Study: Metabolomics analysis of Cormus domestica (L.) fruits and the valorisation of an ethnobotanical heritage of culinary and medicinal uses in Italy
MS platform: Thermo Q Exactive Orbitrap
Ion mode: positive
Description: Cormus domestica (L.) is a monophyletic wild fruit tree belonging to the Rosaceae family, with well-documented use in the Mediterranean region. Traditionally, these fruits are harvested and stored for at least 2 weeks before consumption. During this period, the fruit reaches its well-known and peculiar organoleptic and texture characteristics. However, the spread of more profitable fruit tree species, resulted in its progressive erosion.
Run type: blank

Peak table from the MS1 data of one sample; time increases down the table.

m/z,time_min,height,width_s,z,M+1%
312.253,9.38,2.9e6,3,1,21
177.127,9.38,2.5e6,3,-,-
175.111,9.38,2.1e6,2,-,-
357.188,9.38,1.9e6,2,1,20
193.122,9.38,1.5e6,3,-,-
357.165,9.38,6.6e5,2,-,-
266.211,9.38,6.5e5,2,-,-
323.211,9.38,5.2e5,2,-,-
345.193,9.38,5.0e5,2,-,-
298.237,9.39,1.9e6,2,-,-
278.211,9.39,1.0e6,3,-,-
296.222,9.39,8.9e5,5,-,-
256.299,9.39,7.3e5,3,-,-
233.211,9.39,7.1e5,3,-,-
133.065,9.39,4.7e5,5,-,-
273.182,9.39,2.9e6,3,1,19
291.115,9.39,5.9e5,2,-,-
139.038,9.39,4.5e5,23,-,-
251.200,9.40,1.8e6,3,1,17
351.214,9.40,1.5e6,3,-,-
255.243,9.40,2.6e6,3,1,15
277.225,9.40,8.7e5,2,-,-
302.305,9.41,2.3e6,3,1,21
137.059,9.41,1.9e6,3,-,-
292.224,9.41,5.7e5,2,-,-
625.334,9.41,5.0e5,1,-,-
177.980,9.42,2.6e6,160,-,-
398.232,9.42,4.8e5,8,-,-
214.216,9.42,9.9e5,2,-,-
371.276,9.42,6.4e5,9,-,-
192.115,9.42,4.5e5,32,-,-
299.219,9.43,9.5e5,3,-,-
97.039,9.43,5.0e5,6,-,-
157.122,9.43,1.0e6,4,-,-
363.111,9.44,1.3e6,3,-,-
253.177,9.44,1.2e6,3,-,-
352.248,9.44,1.1e6,3,-,-
387.077,9.44,7.3e5,2,-,-
160.124,9.44,6.4e5,2,-,-
387.198,9.44,2.8e6,2,1,19
369.128,9.44,2.0e6,2,-,-
135.080,9.44,1.9e6,3,-,-
191.143,9.44,1.4e6,3,-,-
223.096,9.44,1.0e6,3,-,-
395.137,9.44,9.8e5,2,-,-
121.028,9.44,6.7e5,2,-,-
407.203,9.44,6.6e5,3,-,-
207.138,9.44,6.0e5,2,-,-
75.284,9.44,5.7e5,2,-,-
415.302,9.44,5.6e5,18,-,-
357.165,9.44,5.6e5,2,-,-
209.000,9.44,4.9e5,117,-,-
118.077,9.44,4.9e5,2,-,-
269.247,9.45,2.9e6,3,1,16
310.200,9.45,1.1e6,2,-,-
286.274,9.45,5.3e5,3,-,-
283.188,9.45,6.1e5,3,-,-
143.950,9.45,5.5e5,166,-,-
343.246,9.45,4.4e5,4,-,-
362.926,9.45,4.3e5,5,-,-
365.229,9.46,1.4e6,5,1,23
459.328,9.47,4.4e5,18,-,-
98.984,9.48,1.8e6,3,-,-
351.099,9.48,1.2e6,2,-,-
211.109,9.48,1.0e6,3,-,-
358.200,9.48,5.2e5,2,-,-
131.010,9.48,5.2e5,3,-,-
326.245,9.49,2.5e6,3,-,-
417.209,9.49,2.4e6,3,-,-
162.991,9.49,2.1e6,5,-,-
276.217,9.49,2.0e6,3,-,-
271.220,9.49,1.6e6,3,-,-
312.229,9.49,1.2e6,3,1,27
204.141,9.49,7.5e5,11,-,-
340.261,9.49,8.8e5,3,-,-
297.146,9.49,6.1e5,2,-,-
295.167,9.50,2.1e6,2,1,19
315.156,9.50,1.2e6,3,-,-
321.203,9.50,1.0e6,3,-,-
567.305,9.50,7.5e5,2,-,-
337.234,9.51,1.6e6,3,-,-
255.193,9.51,1.4e6,3,-,-
385.292,9.51,5.7e5,8,-,-
257.211,9.51,2.7e6,3,1,17
559.323,9.51,2.3e6,2,1,31
413.287,9.51,5.8e5,3,-,-
273.159,9.51,4.7e5,2,-,-
283.175,9.51,4.6e5,16,-,-
332.279,9.51,4.3e5,1,-,-
363.111,9.52,2.6e6,3,1,23
310.201,9.52,2.5e6,2,-,-
121.028,9.52,2.0e6,2,-,-
395.137,9.52,1.8e6,2,-,-
352.248,9.52,1.4e6,3,-,-
379.083,9.52,7.9e5,2,-,-
389.074,9.52,7.4e5,2,-,-
274.237,9.52,6.7e5,2,-,-
506.420,9.52,6.3e5,1,-,-
261.221,9.52,5.1e5,2,-,-
557.344,9.52,4.7e5,1,-,-
437.115,9.52,4.7e5,1,-,-
369.128,9.52,3.2e6,3,1,18
588.386,9.52,2.1e6,2,1,42
447.219,9.52,1.6e6,3,-,-
387.077,9.52,1.5e6,3,-,-
265.177,9.52,1.4e6,3,-,-
75.284,9.52,8.1e5,3,-,-
391.073,9.52,6.3e5,2,-,-
379.160,9.52,5.9e5,2,-,-
243.135,9.52,4.9e5,3,-,-
258.279,9.53,2.2e6,3,1,20
407.203,9.53,9.2e5,3,-,-
225.185,9.53,6.7e5,4,-,-
347.133,9.53,6.2e5,2,-,-
313.321,9.53,5.2e5,2,-,-
195.065,9.53,5.0e5,2,-,-
299.305,9.53,5.0e5,2,-,-
329.232,9.53,4.4e5,2,-,-
551.334,9.53,1.5e6,2,1,37
280.227,9.53,8.1e5,2,-,-
346.258,9.53,5.0e5,2,-,-
137.132,9.53,4.6e5,8,-,-
268.227,9.54,2.8e6,2,1,19
191.179,9.54,2.5e6,3,-,-
625.334,9.54,1.7e6,2,1,39
296.258,9.54,1.2e6,3,-,-
225.091,9.54,9.9e5,3,-,-
233.190,9.54,7.0e5,3,-,-
314.208,9.54,4.8e5,2,-,-
195.174,9.54,1.1e6,3,-,-
217.156,9.54,7.1e5,2,-,-
177.163,9.54,6.9e5,3,-,-
292.224,9.54,5.0e5,2,-,-
257.174,9.54,4.8e5,2,-,-
329.316,9.55,1.1e6,3,-,-
339.250,9.55,1.0e6,3,-,-
477.230,9.56,9.1e5,3,-,-
266.209,9.58,8.3e5,3,-,-
244.227,9.58,6.7e5,3,-,-
343.245,9.58,4.7e5,2,-,-
162.991,9.59,2.2e6,14,-,-
378.248,9.59,1.4e6,3,-,-
285.167,9.59,1.0e6,3,-,-
315.195,9.59,8.9e5,3,-,-
318.242,9.59,7.5e5,3,-,-
337.177,9.59,7.1e5,3,-,-
420.295,9.59,5.5e5,2,-,-
399.177,9.59,5.1e5,2,-,-
332.258,9.60,1.1e6,2,-,-
507.240,9.60,5.1e5,3,-,-
374.326,9.60,8.9e5,3,-,-
271.190,9.61,8.4e5,3,-,-
377.229,9.61,6.4e5,6,-,-
288.216,9.61,4.7e5,2,-,-
113.107,9.61,4.7e5,47,-,-
115.039,9.61,4.5e5,19,-,-
137.059,9.61,7.8e5,12,-,-
149.018,9.61,5.4e5,4,-,-
178.975,9.61,5.0e5,167,-,-
315.177,9.62,1.0e6,2,-,-
285.242,9.63,2.3e6,4,1,17
247.226,9.63,5.3e5,10,-,-
202.970,9.63,4.6e5,154,-,-
381.261,9.64,9.5e5,13,-,-
305.208,9.64,6.5e5,4,-,-
117.091,9.65,4.4e5,11,-,-
287.198,9.66,2.5e6,2,1,17
345.188,9.66,9.1e5,2,-,-
96.962,9.66,5.0e5,150,-,-
212.143,9.67,1.3e6,3,-,-
275.198,9.67,1.2e6,3,-,-
265.216,9.67,1.1e6,3,-,-
314.185,9.67,1.2e6,2,-,-
292.204,9.67,7.1e5,2,-,-
149.018,9.67,5.1e5,2,-,-
421.232,9.68,1.3e6,2,-,-
625.334,9.68,6.8e5,2,-,-
399.250,9.68,5.6e5,2,-,-
316.321,9.68,4.8e5,2,-,-
375.198,9.69,7.8e5,2,-,-
347.219,9.69,6.3e5,5,-,-
177.980,9.70,2.8e6,12,-,-
303.169,9.70,1.9e6,2,-,-
365.229,9.70,1.8e6,3,1,26
281.187,9.70,1.0e6,2,-,-
235.166,9.70,1.8e6,2,-,-
149.007,9.70,6.2e5,19,-,-
149.018,9.70,4.8e5,2,-,-
225.182,9.71,8.8e5,2,-,-
292.224,9.71,5.9e5,2,-,-
297.204,9.71,4.5e5,6,-,-
405.209,9.71,5.6e5,2,-,-
265.177,9.72,2.2e6,2,-,-
339.250,9.72,8.3e5,3,-,-
320.256,9.72,5.6e5,4,-,-
425.287,9.72,8.5e5,3,-,-
313.213,9.72,6.3e5,5,-,-
377.266,9.73,1.5e6,3,1,21
345.239,9.73,7.4e5,3,-,-
281.208,9.73,6.7e5,6,-,-
214.216,9.74,8.1e5,3,-,-
149.018,9.74,4.9e5,2,-,-
311.162,9.75,2.0e6,2,-,-
573.339,9.75,6.5e5,2,-,-
279.230,9.75,6.5e5,39,-,-
395.240,9.75,4.5e5,6,-,-
228.232,9.75,2.1e6,3,-,-
310.237,9.75,1.6e6,2,-,-
567.386,9.75,1.0e6,2,-,-
122.060,9.75,4.9e5,45,-,-
107.049,9.75,4.8e5,4,-,-
256.235,9.75,4.6e5,3,-,-
250.214,9.75,4.6e5,2,-,-
257.247,9.75,4.5e5,2,-,-
139.111,9.76,2.1e6,3,-,-
357.158,9.76,1.6e6,2,-,-
121.101,9.76,1.2e6,3,-,-
411.093,9.76,1.0e6,3,1,30
149.018,9.76,6.1e5,2,-,-
302.232,9.76,2.6e6,2,-,-
268.082,9.76,2.0e6,2,-,-
334.258,9.76,1.6e6,2,-,-
363.175,9.76,1.1e6,2,-,-
293.174,9.76,1.1e6,3,-,-
227.086,9.76,6.8e5,2,-,-
450.378,9.76,6.1e5,2,-,-
171.023,9.76,6.0e5,2,-,-
389.111,9.76,5.7e5,2,-,-
114.961,9.76,5.4e5,2,-,-
342.222,9.77,2.5e6,2,1,17
315.156,9.77,1.6e6,3,-,-
253.215,9.77,1.0e6,19,-,-
338.232,9.77,8.8e5,3,-,-
165.091,9.77,8.2e5,4,-,-
221.153,9.77,8.1e5,3,-,-
255.193,9.77,7.1e5,3,-,-
328.206,9.77,6.6e5,2,-,-
327.214,9.77,5.6e5,2,-,-
261.146,9.77,4.7e5,2,-,-
247.226,9.77,2.5e6,2,1,18
264.253,9.77,2.1e6,2,-,-
206.166,9.77,1.9e6,2,-,-
349.234,9.77,1.8e6,6,1,21
243.135,9.77,1.5e6,3,-,-
356.238,9.77,8.5e5,2,-,-
292.284,9.77,6.0e5,2,-,-
455.334,9.77,5.5e5,2,-,-
191.143,9.77,5.3e5,2,-,-
228.148,9.77,5.2e5,2,-,-
162.991,9.78,2.0e6,15,-,-
107.070,9.78,1.9e6,3,-,-
317.208,9.78,1.1e6,5,-,-
318.300,9.78,8.7e5,2,-,-
89.059,9.78,4.6e5,27,-,-
335.219,9.79,1.3e6,3,-,-
371.240,9.79,8.6e5,3,-,-
316.248,9.80,2.7e6,2,1,20
332.279,9.80,2.3e6,2,-,-
240.232,9.80,6.2e5,25,-,-
425.287,9.80,5.9e5,3,-,-
322.271,9.80,5.9e5,3,-,-
300.289,9.81,1.2e6,3,-,-
325.177,9.81,9.7e5,2,-,-
377.191,9.81,9.0e5,2,-,-
371.174,9.81,6.8e5,2,-,-
288.253,9.81,6.2e5,3,-,-
415.266,9.81,5.0e5,2,-,-
311.162,9.81,8.6e5,3,-,-
308.279,9.81,6.5e5,2,-,-
391.106,9.81,5.8e5,2,-,-
357.158,9.81,4.8e5,2,-,-
271.226,9.82,3.1e6,3,1,17
291.252,9.82,5.8e5,2,-,-
363.250,9.82,8.2e5,4,-,-
393.260,9.83,2.0e6,4,1,23
293.174,9.83,1.8e6,3,-,-
291.229,9.83,1.0e6,4,-,-
161.080,9.83,7.5e5,3,-,-
149.018,9.83,5.0e5,5,-,-
177.980,9.84,2.8e6,3,-,-
311.126,9.84,1.9e6,4,-,-
379.245,9.84,2.1e6,4,1,24
352.305,9.84,6.1e5,2,-,-
335.279,9.84,4.7e5,2,-,-
113.096,9.86,1.0e6,19,-,-
427.302,9.86,9.6e5,5,1,28
347.219,9.86,6.3e5,5,-,-
396.331,9.86,5.0e5,2,-,-
401.287,9.86,2.6e6,2,1,20
297.203,9.86,1.4e6,3,-,-
247.226,9.87,9.7e5,3,-,-
445.313,9.87,1.6e6,2,1,23
287.221,9.87,1.5e6,3,-,-
149.006,9.87,6.5e5,96,-,-
266.247,9.87,6.0e5,2,-,-
440.357,9.87,5.4e5,2,-,-
395.276,9.88,1.7e6,4,1,22
226.159,9.88,1.5e6,2,-,-
489.339,9.88,1.1e6,2,-,-
323.198,9.88,1.1e6,2,-,-
153.091,9.88,6.1e5,30,-,-
137.059,9.88,5.8e5,3,-,-
149.023,9.89,1.6e6,6,-,-
301.216,9.89,8.0e5,2,-,-
533.365,9.89,7.8e5,2,-,-
484.384,9.89,7.0e5,2,-,-
441.188,9.89,6.7e5,2,-,-
374.362,9.89,6.4e5,2,-,-
587.357,9.89,5.4e5,1,-,-
827.439,9.89,5.4e5,1,-,-
301.162,9.89,5.4e5,2,-,-
462.305,9.89,4.6e5,1,-,-
448.290,9.89,4.6e5,2,-,-
329.159,9.89,4.6e5,1,-,-
298.346,9.89,1.8e6,3,1,23
625.312,9.89,6.8e5,2,-,-
528.410,9.89,5.3e5,2,-,-
271.169,9.90,6.4e5,2,-,-
577.391,9.90,5.0e5,2,-,-
319.078,9.90,4.4e5,54,-,-
357.261,9.91,1.5e6,2,-,-
293.151,9.91,8.4e5,2,-,-
268.263,9.91,7.8e5,3,-,-
149.018,9.91,5.2e5,3,-,-
351.193,9.91,6.3e5,2,-,-
329.210,9.91,4.8e5,2,-,-
401.287,9.93,9.4e5,3,-,-
270.315,9.93,6.2e5,3,-,-
351.250,9.94,1.4e6,12,1,19
365.229,9.94,1.1e6,3,-,-
317.185,9.94,6.7e5,2,-,-
411.271,9.94,5.1e5,18,-,-
149.007,9.95,6.1e5,6,-,-
377.266,9.95,4.7e5,4,-,-
489.339,9.95,4.6e5,2,-,-
379.245,9.95,2.1e6,3,1,25
393.261,9.95,1.7e6,8,1,27
286.310,9.95,7.2e5,3,-,-
607.323,9.96,3.1e6,2,1,41
149.018,9.96,5.3e5,6,-,-
270.242,9.96,4.7e5,2,-,-
315.229,9.97,7.7e5,3,-,-
341.229,9.97,6.3e5,2,-,-
355.368,9.97,6.2e5,3,-,-
267.229,9.98,8.7e5,7,-,-
297.204,9.98,6.6e5,2,-,-
149.006,9.98,6.5e5,6,-,-
149.023,9.99,1.3e6,8,-,-
591.271,9.99,1.1e6,5,1,41
149.007,9.99,6.5e5,2,-,-
357.347,9.99,5.3e5,2,-,-
137.059,10.00,4.6e5,2,-,-
320.256,10.01,1.6e6,2,1,21
249.182,10.02,2.0e6,3,1,16
373.162,10.02,1.7e6,4,1,24
351.180,10.02,5.5e5,3,-,-
149.018,10.02,5.4e5,5,-,-
319.224,10.03,2.1e6,3,1,18
279.193,10.03,1.5e6,2,-,-
400.341,10.03,7.4e5,3,-,-
372.347,10.03,1.1e6,3,-,-
149.006,10.03,6.7e5,8,-,-
283.224,10.04,1.9e6,4,1,15
349.235,10.04,1.6e6,3,1,22
137.059,10.05,6.9e5,6,-,-
228.232,10.05,2.0e6,3,1,15
250.214,10.05,1.0e6,2,-,-
377.266,10.05,8.7e5,3,-,-
371.277,10.05,7.5e5,4,-,-
398.232,10.05,5.2e5,7,-,-
415.302,10.06,6.5e5,4,-,-
177.980,10.07,3.0e6,12,-,-
162.991,10.07,1.7e6,19,-,-
393.261,10.07,1.4e6,3,1,24
305.245,10.07,1.9e6,45,1,20
302.269,10.07,7.0e5,2,-,-
459.328,10.07,4.9e5,4,-,-
304.248,10.08,1.7e6,2,-,-
301.213,10.08,7.8e5,2,-,-
325.177,10.08,4.7e5,2,-,-
367.281,10.08,6.7e5,3,-,-
355.152,10.08,6.5e5,5,-,-
311.219,10.09,7.9e5,3,-,-
428.373,10.10,6.7e5,2,-,-
149.018,10.10,5.4e5,1,-,-
527.391,10.10,6.5e5,3,-,-
333.276,10.11,7.3e5,3,-,-
149.023,10.12,1.1e6,3,-,-
395.276,10.12,1.7e6,3,1,26
293.208,10.12,1.6e6,3,-,-
149.018,10.12,5.5e5,4,-,-
371.162,10.13,8.5e5,12,-,-
137.059,10.13,5.5e5,5,-,-
317.163,10.13,4.8e5,2,-,-
141.091,10.14,6.5e5,22,-,-
149.006,10.14,6.4e5,6,-,-
149.007,10.14,6.2e5,2,-,-
283.224,10.15,1.6e6,3,-,-
407.276,10.15,1.5e6,6,-,-
149.023,10.16,1.0e6,4,-,-
